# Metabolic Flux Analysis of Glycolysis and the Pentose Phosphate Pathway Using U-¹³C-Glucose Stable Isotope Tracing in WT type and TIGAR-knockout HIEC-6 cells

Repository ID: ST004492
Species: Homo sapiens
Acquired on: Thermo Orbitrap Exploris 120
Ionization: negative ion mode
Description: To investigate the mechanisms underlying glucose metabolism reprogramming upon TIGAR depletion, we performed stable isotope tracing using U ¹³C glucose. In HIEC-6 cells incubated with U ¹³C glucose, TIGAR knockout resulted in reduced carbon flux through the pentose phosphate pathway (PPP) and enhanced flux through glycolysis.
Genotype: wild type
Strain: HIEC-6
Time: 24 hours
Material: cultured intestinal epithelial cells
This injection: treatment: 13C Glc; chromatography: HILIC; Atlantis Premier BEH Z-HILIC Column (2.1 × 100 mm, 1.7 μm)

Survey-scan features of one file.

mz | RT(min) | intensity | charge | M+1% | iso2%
558.2151 | 4.79 | 3.4e5 | - | - | -
302.0799 | 4.79 | 3.2e5 | - | - | -
497.0437 | 4.79 | 2.0e5 | - | - | -
99.9257 | 4.79 | 5.4e5 | - | - | -
566.0932 | 4.79 | 2.2e5 | - | - | -
192.9113 | 4.80 | 4.5e5 | - | - | -
626.1142 | 4.80 | 2.5e5 | - | - | -
389.1258 | 4.80 | 9.2e5 | - | - | -
416.1448 | 4.80 | 5.8e5 | - | - | -
391.1229 | 4.80 | 3.3e5 | - | - | -
353.1491 | 4.80 | 2.9e5 | - | - | -
114.9341 | 4.81 | 8.0e5 | - | - | -
104.0353 | 4.81 | 5.7e5 | - | - | -
117.9287 | 4.81 | 1.7e6 | 1 | 10 | -
191.9838 | 4.81 | 6.2e5 | - | - | -
190.9860 | 4.81 | 2.5e5 | - | - | -
280.1038 | 4.82 | 3.5e5 | - | - | -
492.1746 | 4.83 | 3.8e5 | 1 | 17 | -
131.0350 | 4.83 | 2.2e5 | - | - | -
663.1019 | 4.83 | 3.0e5 | 1 | 25 | -
275.0683 | 4.84 | 1.3e6 | 1 | 10 | 4
208.0523 | 4.84 | 9.0e5 | - | - | -
159.9392 | 4.84 | 6.4e5 | - | - | -
242.1146 | 4.84 | 5.4e5 | 1 | 13 | -
499.0956 | 4.84 | 4.6e5 | 1 | 17 | -
417.0925 | 4.84 | 3.6e5 | - | - | -
286.1045 | 4.84 | 3.3e5 | - | - | -
607.2428 | 4.84 | 2.0e5 | - | - | -
170.0572 | 4.84 | 7.9e5 | - | - | -
114.9493 | 4.84 | 5.4e5 | - | - | -
581.0987 | 4.84 | 4.8e5 | 1 | 24 | -
294.0377 | 4.84 | 3.9e5 | - | - | -
104.0353 | 4.84 | 3.9e5 | - | - | -
507.1800 | 4.84 | 3.7e5 | 1 | 19 | -
165.0404 | 4.84 | 3.7e5 | - | - | -
380.1110 | 4.84 | 3.6e5 | - | - | -
267.0188 | 4.84 | 3.5e5 | - | - | -
195.0510 | 4.85 | 3.3e5 | - | - | -
191.0496 | 4.85 | 2.5e5 | - | - | -
291.0632 | 4.85 | 2.4e5 | - | - | -
521.0777 | 4.85 | 2.3e5 | - | - | -
154.0622 | 4.85 | 4.6e5 | 1 | 9 | -
173.0931 | 4.85 | 3.2e5 | 1 | 17 | -
118.0510 | 4.85 | 2.0e5 | - | - | -
191.9838 | 4.85 | 6.6e5 | - | - | -
154.9474 | 4.85 | 2.2e5 | - | - | -
146.9660 | 4.86 | 2.4e5 | - | - | -
192.9114 | 4.86 | 7.2e5 | - | - | -
160.9361 | 4.87 | 4.7e5 | - | - | -
236.9528 | 4.88 | 1.0e6 | - | - | -
114.9341 | 4.88 | 7.8e5 | - | - | -
135.8948 | 4.88 | 3.0e5 | - | - | -
387.0261 | 4.89 | 7.1e5 | 1 | 12 | -
469.0292 | 4.89 | 3.9e5 | 1 | 17 | -
176.8953 | 4.90 | 6.2e5 | - | - | -
177.9031 | 4.90 | 2.4e5 | - | - | -
305.0231 | 4.90 | 1.0e6 | 1 | 9 | -
410.9873 | 4.90 | 2.2e5 | - | - | -
633.0353 | 4.90 | 2.2e5 | 1 | 23 | -
223.0200 | 4.90 | 6.6e5 | - | - | -
481.9828 | 4.90 | 5.5e5 | - | - | -
574.9935 | 4.90 | 2.2e5 | - | - | -
399.9796 | 4.91 | 3.3e5 | - | - | -
131.0350 | 4.91 | 2.5e5 | - | - | -
563.9857 | 4.91 | 2.0e5 | - | - | -
480.9850 | 4.92 | 3.5e5 | - | - | -
116.9725 | 4.92 | 5.6e5 | - | - | -
176.8956 | 4.93 | 5.2e5 | - | - | -
131.0350 | 4.93 | 2.9e5 | - | - | -
398.9819 | 4.93 | 2.4e5 | - | - | -
154.9474 | 4.93 | 2.2e5 | - | - | -
192.9114 | 4.93 | 8.6e5 | - | - | -
191.9838 | 4.94 | 6.2e5 | - | - | -
316.9789 | 4.94 | 2.0e5 | - | - | -
193.0652 | 4.94 | 4.4e5 | 1 | 7 | 5
135.8948 | 4.94 | 3.4e5 | - | - | -
158.9391 | 4.95 | 1.8e6 | - | - | -
201.0255 | 4.95 | 1.2e6 | - | - | -
551.0323 | 4.95 | 3.1e5 | - | - | -
117.9287 | 4.95 | 1.6e6 | - | - | -
203.0230 | 4.96 | 2.2e5 | - | - | -
292.0804 | 4.96 | 5.1e5 | - | - | -
168.0246 | 4.96 | 2.0e5 | - | - | -
136.8917 | 4.97 | 9.8e5 | - | - | -
158.9391 | 4.98 | 1.5e6 | - | - | -
236.9712 | 4.98 | 1.4e6 | - | - | -
176.8956 | 4.99 | 6.1e5 | - | - | -
196.9027 | 4.99 | 4.1e5 | - | - | -
136.8917 | 5.00 | 1.0e6 | - | - | -
176.8953 | 5.00 | 6.4e5 | - | - | -
196.9045 | 5.01 | 2.4e5 | - | - | -
192.9114 | 5.02 | 8.5e5 | - | - | -
191.9839 | 5.03 | 6.3e5 | - | - | -
304.9791 | 5.03 | 5.1e5 | - | - | -
158.9391 | 5.04 | 1.6e6 | - | - | -
140.0118 | 5.04 | 4.6e5 | - | - | -
273.8831 | 5.04 | 2.8e5 | - | - | -
136.8917 | 5.04 | 1.4e6 | - | - | -
266.9090 | 5.04 | 3.2e5 | - | - | -
314.9302 | 5.04 | 2.2e5 | 1 | 21 | -
152.9958 | 5.04 | 4.2e5 | - | - | -
218.9583 | 5.04 | 2.6e5 | - | - | -
135.8948 | 5.05 | 4.6e5 | - | - | -
460.0578 | 5.05 | 2.1e5 | 1 | 21 | -
313.9739 | 5.05 | 1.6e6 | 1 | 9 | 3
215.0520 | 5.05 | 1.4e6 | 1 | 13 | -
296.0517 | 5.05 | 9.5e5 | 1 | 8 | -
299.0262 | 5.05 | 8.6e5 | 1 | 7 | -
140.0118 | 5.05 | 8.5e5 | - | - | -
451.0865 | 5.05 | 6.3e5 | 1 | 12 | -
195.0510 | 5.05 | 5.4e5 | - | - | -
316.9840 | 5.05 | 4.5e5 | - | - | -
454.0965 | 5.05 | 4.0e5 | - | - | -
299.0617 | 5.05 | 2.7e5 | - | - | -
378.0547 | 5.05 | 2.7e5 | - | - | -
302.0363 | 5.05 | 2.6e5 | - | - | -
568.2051 | 5.06 | 1.5e6 | 1 | 7 | 8
571.2152 | 5.06 | 4.4e5 | - | - | -
78.9590 | 5.06 | 3.8e5 | - | - | -
189.0790 | 5.06 | 2.0e5 | - | - | -
284.9196 | 5.06 | 3.3e5 | - | - | -
453.0745 | 5.06 | 2.1e5 | - | - | -
203.0230 | 5.06 | 2.1e5 | - | - | -
200.0678 | 5.06 | 2.0e5 | - | - | -
136.8917 | 5.07 | 1.3e6 | - | - | -
389.1258 | 5.07 | 4.6e5 | - | - | -
313.1349 | 5.07 | 3.3e5 | - | - | -
98.9490 | 5.07 | 2.4e5 | - | - | -
135.8948 | 5.07 | 4.6e5 | - | - | -
416.1449 | 5.07 | 3.7e5 | - | - | -
189.0792 | 5.07 | 2.3e5 | - | - | -
118.9269 | 5.08 | 3.8e5 | - | - | -
192.9114 | 5.09 | 8.9e5 | - | - | -
167.9972 | 5.09 | 4.1e5 | - | - | -
190.9860 | 5.10 | 2.0e5 | - | - | -
136.8917 | 5.11 | 1.3e6 | - | - | -
176.8953 | 5.12 | 6.5e5 | - | - | -
201.0255 | 5.13 | 1.5e6 | - | - | -
158.9391 | 5.13 | 1.3e6 | - | - | -
203.0230 | 5.13 | 2.4e5 | - | - | -
238.9688 | 5.13 | 2.3e5 | - | - | -
117.9287 | 5.13 | 1.4e6 | - | - | -
236.9712 | 5.13 | 1.3e6 | - | - | -
192.9114 | 5.14 | 8.6e5 | - | - | -
191.9839 | 5.15 | 6.1e5 | - | - | -
203.0230 | 5.15 | 2.5e5 | - | - | -
192.9114 | 5.16 | 7.7e5 | - | - | -
136.8917 | 5.17 | 1.5e6 | - | - | -
135.8948 | 5.17 | 5.6e5 | - | - | -
216.9812 | 5.18 | 2.2e5 | - | - | -
158.9391 | 5.18 | 1.3e6 | - | - | -
116.9725 | 5.18 | 5.5e5 | - | - | -
269.0813 | 5.19 | 2.0e6 | 1 | 10 | 6
106.9808 | 5.19 | 3.8e5 | - | - | -
225.0551 | 5.19 | 3.3e5 | - | - | -
351.0843 | 5.19 | 2.4e5 | - | - | -
136.8917 | 5.20 | 1.5e6 | - | - | -
202.0263 | 5.20 | 2.4e5 | - | - | -
168.9894 | 5.21 | 5.3e5 | - | - | -
99.9257 | 5.21 | 3.3e5 | - | - | -
117.9287 | 5.21 | 1.3e6 | - | - | -
192.9114 | 5.21 | 8.5e5 | - | - | -
176.8953 | 5.21 | 6.3e5 | - | - | -
116.9725 | 5.21 | 5.5e5 | - | - | -
163.0522 | 5.21 | 2.8e5 | - | - | -
165.0589 | 5.21 | 2.4e5 | - | - | -
158.9391 | 5.22 | 1.3e6 | - | - | -
201.0255 | 5.22 | 1.7e6 | - | - | -
161.0455 | 5.22 | 5.8e5 | 1 | 11 | -
78.9590 | 5.22 | 2.8e5 | - | - | -
136.8917 | 5.23 | 1.8e6 | - | - | -
117.9287 | 5.23 | 1.3e6 | - | - | -
135.8948 | 5.23 | 6.5e5 | - | - | -
163.0523 | 5.23 | 4.8e5 | 1 | 8 | -
132.9002 | 5.23 | 2.8e5 | - | - | -
203.0230 | 5.23 | 2.5e5 | - | - | -
669.1344 | 5.23 | 3.0e5 | 1 | 18 | -
194.9097 | 5.24 | 2.3e5 | 1 | 22 | -
176.8953 | 5.24 | 5.6e5 | - | - | -
211.9292 | 5.24 | 2.0e5 | - | - | -
217.0030 | 5.25 | 4.7e5 | - | - | -
190.9860 | 5.25 | 2.5e5 | - | - | -
191.9839 | 5.25 | 6.3e5 | - | - | -
270.0030 | 5.25 | 2.8e5 | 1 | 12 | -
283.0286 | 5.26 | 2.1e5 | - | - | -
135.8948 | 5.27 | 6.1e5 | - | - | -
128.0353 | 5.27 | 2.0e5 | - | - | -
158.9391 | 5.28 | 1.7e6 | - | - | -
203.0230 | 5.28 | 2.6e5 | - | - | -
550.0874 | 5.29 | 1.7e6 | 1 | 7 | -
689.1006 | 5.29 | 3.1e5 | 1 | 17 | -
201.0255 | 5.30 | 1.6e6 | - | - | -
667.1187 | 5.30 | 1.3e6 | 1 | 19 | 6
649.0558 | 5.30 | 2.0e5 | - | - | -
540.0539 | 5.30 | 9.0e5 | 1 | 17 | 8
672.1355 | 5.30 | 7.1e5 | 1 | 15 | 5
148.0523 | 5.30 | 5.6e5 | - | - | -
662.1020 | 5.30 | 3.6e5 | 1 | 25 | 13
567.0525 | 5.30 | 3.3e5 | - | - | -
147.0493 | 5.31 | 3.8e5 | - | - | -
136.8917 | 5.31 | 1.9e6 | - | - | -
168.0278 | 5.31 | 1.7e6 | - | - | -
250.0309 | 5.31 | 5.7e5 | - | - | -
184.9706 | 5.31 | 5.4e5 | - | - | -
151.0625 | 5.31 | 3.5e5 | - | - | -
132.0484 | 5.31 | 2.0e5 | - | - | -
130.0420 | 5.31 | 1.7e6 | - | - | -
150.0593 | 5.31 | 1.7e6 | - | - | -
102.9492 | 5.31 | 9.9e5 | - | - | -
135.8948 | 5.31 | 6.5e5 | - | - | -
134.0473 | 5.31 | 2.7e5 | - | - | -
167.9668 | 5.32 | 1.1e6 | - | - | -
836.1539 | 5.32 | 2.3e5 | - | - | -
316.0243 | 5.32 | 2.2e5 | - | - | -
231.0986 | 5.32 | 5.2e5 | - | - | -
132.9002 | 5.32 | 3.6e5 | - | - | -
244.9740 | 5.32 | 2.8e5 | - | - | -
552.0686 | 5.32 | 2.8e5 | 1 | 33 | -
563.0151 | 5.32 | 2.7e5 | - | - | -
225.9661 | 5.32 | 2.4e5 | - | - | -
363.0582 | 5.32 | 2.2e5 | - | - | -
200.0678 | 5.32 | 2.1e5 | - | - | -
71.0138 | 5.32 | 2.0e5 | - | - | -
337.0630 | 5.33 | 1.8e6 | 1 | 16 | 6
203.0866 | 5.33 | 1.1e6 | - | - | -
191.0197 | 5.33 | 1.1e6 | - | - | -
339.0696 | 5.33 | 1.0e6 | 1 | 32 | -
319.0945 | 5.33 | 9.5e5 | - | - | -
262.9846 | 5.33 | 8.3e5 | 1 | 15 | -
98.0247 | 5.33 | 7.9e5 | - | - | -
261.9867 | 5.33 | 7.6e5 | 1 | 14 | 57
349.0187 | 5.33 | 7.4e5 | 1 | 11 | 39
105.0661 | 5.33 | 6.8e5 | - | - | -
371.9983 | 5.33 | 6.6e5 | - | - | -
102.9320 | 5.33 | 6.6e5 | - | - | -
320.0978 | 5.33 | 4.7e5 | 1 | 33 | 20
163.9657 | 5.33 | 3.4e5 | - | - | -
219.9820 | 5.33 | 3.4e5 | - | - | -
374.0050 | 5.33 | 3.2e5 | - | - | -
314.1189 | 5.33 | 3.1e5 | - | - | -
341.0762 | 5.33 | 3.1e5 | - | - | -
550.0620 | 5.33 | 2.7e5 | 1 | 32 | -
264.9913 | 5.33 | 2.7e5 | - | - | -
263.9934 | 5.33 | 2.5e5 | 1 | 29 | 43
209.9500 | 5.33 | 2.4e5 | - | - | -
140.9811 | 5.33 | 2.4e5 | - | - | -
231.9740 | 5.33 | 2.2e5 | - | - | -
303.0834 | 5.33 | 2.1e5 | - | - | -
99.9258 | 5.33 | 2.1e6 | 1 | 7 | -
186.9808 | 5.33 | 1.9e6 | - | - | -
151.0627 | 5.33 | 1.8e6 | - | - | -
181.9763 | 5.33 | 1.4e6 | 1 | 10 | 29
187.9841 | 5.33 | 1.3e6 | - | - | -
201.9813 | 5.33 | 1.2e6 | 1 | 7 | 26
98.9392 | 5.33 | 1.2e6 | - | - | -
132.0488 | 5.33 | 1.1e6 | - | - | -
215.9605 | 5.33 | 1.1e6 | 1 | 9 | -
243.9764 | 5.33 | 1.0e6 | - | - | -
246.9712 | 5.33 | 1.0e6 | - | - | -
131.0454 | 5.33 | 9.6e5 | - | - | -
104.0628 | 5.33 | 9.3e5 | - | - | -
350.0165 | 5.33 | 8.3e5 | - | - | -
166.9603 | 5.33 | 8.0e5 | - | - | -
249.9847 | 5.33 | 7.1e5 | - | - | -
371.0006 | 5.33 | 6.9e5 | - | - | -
86.9543 | 5.33 | 6.6e5 | - | - | -
361.0515 | 5.33 | 6.4e5 | 1 | 26 | -
168.9702 | 5.33 | 6.0e5 | - | - | -
140.9843 | 5.33 | 5.6e5 | - | - | -
195.0510 | 5.33 | 5.2e5 | - | - | -
228.9607 | 5.33 | 4.4e5 | 1 | 17 | -
351.0255 | 5.33 | 4.3e5 | - | - | -
211.0282 | 5.33 | 4.1e5 | - | - | -
225.9813 | 5.33 | 3.8e5 | - | - | -
138.9493 | 5.33 | 3.7e5 | - | - | -
217.9673 | 5.33 | 3.5e5 | - | - | -
147.0430 | 5.33 | 3.1e5 | - | - | -
133.0142 | 5.33 | 3.1e5 | - | - | -
137.9652 | 5.33 | 2.9e5 | - | - | -
218.9422 | 5.33 | 2.9e5 | - | - | -
120.0316 | 5.33 | 2.6e5 | - | - | -
198.9578 | 5.33 | 2.5e5 | - | - | -
132.9235 | 5.33 | 2.5e5 | - | - | -
323.9486 | 5.33 | 2.4e5 | - | - | -
228.9445 | 5.33 | 2.3e5 | - | - | -
106.0695 | 5.33 | 2.3e5 | - | - | -
372.9959 | 5.33 | 2.3e5 | - | - | -
542.0424 | 5.33 | 2.3e5 | - | - | -
532.0930 | 5.33 | 2.1e5 | - | - | -
202.0788 | 5.34 | 1.6e6 | 1 | 17 | -
359.0448 | 5.34 | 1.2e6 | 1 | 16 | -
84.9387 | 5.34 | 9.3e5 | - | - | -
111.0088 | 5.34 | 7.1e5 | - | - | -
528.0800 | 5.34 | 6.3e5 | 1 | 18 | -
372.9633 | 5.34 | 5.9e5 | - | - | -
221.0771 | 5.34 | 4.9e5 | - | - | -
133.0521 | 5.34 | 4.5e5 | - | - | -
352.0232 | 5.34 | 4.4e5 | 1 | 19 | -
541.0332 | 5.34 | 3.7e5 | 1 | 35 | -
169.9736 | 5.34 | 3.6e5 | - | - | -
250.9880 | 5.34 | 3.1e5 | - | - | -
216.0990 | 5.34 | 2.9e5 | - | - | -
543.0402 | 5.34 | 2.9e5 | - | - | -
373.0076 | 5.34 | 2.8e5 | 1 | 33 | -
248.9779 | 5.34 | 2.7e5 | - | - | -
187.9811 | 5.34 | 2.5e5 | - | - | -
565.0222 | 5.34 | 2.5e5 | 1 | 31 | -
103.9494 | 5.34 | 2.4e5 | - | - | -
173.0091 | 5.34 | 4.5e5 | - | - | -
540.0357 | 5.34 | 3.4e5 | - | - | -
530.0867 | 5.34 | 3.3e5 | - | - | -
203.0561 | 5.34 | 2.6e5 | - | - | -
562.0177 | 5.34 | 2.4e5 | - | - | -
375.0193 | 5.34 | 2.1e5 | - | - | -
253.9875 | 5.35 | 3.9e5 | - | - | -
310.0715 | 5.35 | 2.6e5 | - | - | -
231.0235 | 5.35 | 2.3e5 | - | - | -
216.8538 | 5.36 | 2.0e6 | - | - | -
168.0278 | 5.36 | 1.3e6 | - | - | -
88.0404 | 5.36 | 6.7e5 | - | - | -
301.0653 | 5.36 | 3.2e5 | 1 | 17 | -
115.0037 | 5.36 | 2.6e5 | - | - | -
135.8948 | 5.36 | 6.7e5 | - | - | -
135.0403 | 5.36 | 2.2e5 | - | - | -
325.0246 | 5.36 | 2.2e5 | - | - | -
238.9128 | 5.36 | 3.6e5 | - | - | -
154.0622 | 5.36 | 2.2e5 | - | - | -
176.8953 | 5.37 | 7.9e5 | - | - | -
316.8901 | 5.37 | 3.2e5 | - | - | -
248.9689 | 5.37 | 8.2e5 | - | - | -
225.0993 | 5.37 | 5.7e5 | 1 | 11 | -
136.8917 | 5.38 | 1.9e6 | - | - | -
247.9711 | 5.38 | 4.8e5 | 1 | 12 | 47
118.9269 | 5.38 | 3.8e5 | - | - | -
196.9027 | 5.38 | 4.9e5 | - | - | -
203.0230 | 5.38 | 2.7e5 | - | - | -
236.9528 | 5.39 | 9.4e5 | 1 | 4 | -
114.9341 | 5.39 | 6.6e5 | - | - | -
196.9045 | 5.39 | 2.8e5 | - | - | -
176.8953 | 5.40 | 8.7e5 | - | - | -
191.9838 | 5.40 | 5.1e5 | - | - | -
201.0255 | 5.40 | 1.7e6 | - | - | -
177.9031 | 5.40 | 3.0e5 | - | - | -
158.9391 | 5.41 | 1.3e6 | - | - | -
89.0244 | 5.41 | 2.3e5 | - | - | -
168.9893 | 5.41 | 4.5e5 | - | - | -
78.9590 | 5.41 | 2.3e5 | - | - | -
117.9287 | 5.42 | 1.5e6 | - | - | -
156.0666 | 5.42 | 4.8e5 | 1 | 11 | -
345.1415 | 5.44 | 4.1e5 | 1 | 17 | -
269.0813 | 5.44 | 1.2e6 | 1 | 8 | 4
158.9391 | 5.44 | 1.2e6 | - | - | -
192.9114 | 5.44 | 1.1e6 | - | - | -
265.0830 | 5.44 | 3.1e5 | 1 | 13 | -
132.9002 | 5.44 | 2.9e5 | - | - | -
136.8917 | 5.45 | 1.7e6 | - | - | -
135.8948 | 5.45 | 6.7e5 | - | - | -
399.9796 | 5.45 | 2.1e5 | - | - | -
128.0353 | 5.46 | 4.7e5 | - | - | -
158.9391 | 5.46 | 1.2e6 | - | - | -
191.9839 | 5.46 | 5.6e5 | - | - | -
387.0262 | 5.46 | 2.3e5 | - | - | -
190.9860 | 5.46 | 2.2e5 | - | - | -
317.9768 | 5.47 | 2.4e5 | - | - | -
188.0565 | 5.47 | 2.1e6 | 1 | 8 | 10
192.9114 | 5.47 | 9.7e5 | - | - | -
128.0353 | 5.47 | 6.4e5 | - | - | -
114.9341 | 5.47 | 6.3e5 | - | - | -
168.9894 | 5.47 | 4.9e5 | - | - | -
287.9817 | 5.47 | 3.4e5 | - | - | -
170.0459 | 5.47 | 3.4e5 | - | - | -
223.0200 | 5.47 | 2.4e5 | - | - | -
305.0231 | 5.48 | 3.3e5 | - | - | -
480.9850 | 5.48 | 2.5e5 | - | - | -
176.0475 | 5.49 | 3.7e5 | - | - | -
132.9002 | 5.49 | 3.0e5 | - | - | -
211.9292 | 5.49 | 2.2e5 | - | - | -
481.9828 | 5.49 | 3.5e5 | - | - | -
73.0295 | 5.50 | 2.8e5 | - | - | -
174.0408 | 5.50 | 2.1e6 | 1 | 8 | -
176.0475 | 5.50 | 1.1e6 | - | - | -
88.0404 | 5.50 | 3.5e5 | 1 | 9 | 9
194.9094 | 5.50 | 3.4e5 | - | - | -
177.0509 | 5.50 | 3.1e5 | - | - | -
114.0197 | 5.50 | 2.9e5 | - | - | -
178.0542 | 5.50 | 2.4e5 | - | - | -
192.9114 | 5.51 | 9.6e5 | - | - | -
196.9100 | 5.51 | 3.0e5 | - | - | -
130.0510 | 5.51 | 2.5e5 | - | - | -
73.0295 | 5.51 | 1.9e6 | - | - | -
99.0087 | 5.52 | 4.7e5 | - | - | -
330.0428 | 5.52 | 3.8e5 | 1 | 8 | 10
235.9789 | 5.52 | 2.0e5 | - | - | -
136.8917 | 5.52 | 1.8e6 | - | - | -
74.0328 | 5.52 | 2.7e5 | - | - | -
114.9341 | 5.53 | 5.6e5 | - | - | -
176.8953 | 5.53 | 6.7e5 | - | - | -
119.0261 | 5.53 | 5.8e5 | - | - | -
99.0088 | 5.54 | 7.4e5 | 1 | 5 | 7
168.9893 | 5.54 | 4.8e5 | - | - | -
